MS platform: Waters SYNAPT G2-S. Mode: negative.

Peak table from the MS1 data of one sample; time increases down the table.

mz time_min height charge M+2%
557.338 11.98 3.5e2 - -
513.311 11.99 7.3e2 1 -
411.349 12.01 6.7e2 - -
395.248 12.03 5.6e2 - -
824.549 12.03 3.6e2 1 -
837.592 12.05 3.6e2 - -
333.011 12.08 3.5e2 - -
438.956 12.13 3.4e2 - -
776.559 12.13 3.3e2 - -
121.029 12.18 6.5e2 - -
397.224 12.21 4.1e2 - -
365.237 12.26 8.2e2 1 -
439.276 12.31 3.5e2 - -
985.607 12.33 5.3e2 1 -
770.511 12.33 4.6e2 1 43
128.928 12.34 7.4e2 - -
770.516 12.36 5.0e2 1 -
483.300 12.36 4.1e2 - -
353.142 12.38 6.3e2 - -
149.995 12.38 4.0e2 - -
465.306 12.39 6.4e2 - -
294.185 12.39 3.8e2 - -
333.008 12.45 3.9e2 - -
454.951 12.47 3.7e2 - -
640.628 12.51 4.5e2 - -
695.549 12.51 4.1e2 - -
415.229 12.56 6.5e2 - -
209.080 12.56 5.2e2 - -
858.567 12.56 4.3e2 - -
409.262 12.56 4.2e2 - -
641.630 12.58 4.8e2 - -
696.553 12.58 3.4e2 - -
353.145 12.61 5.6e2 - -
425.364 12.67 1.5e3 - -
255.233 12.67 4.6e2 - -
321.045 12.69 4.5e2 - -
836.583 12.71 5.7e2 1 -
296.948 12.71 5.3e2 - -
808.555 12.74 9.3e2 1 -
835.569 12.74 3.7e2 - -
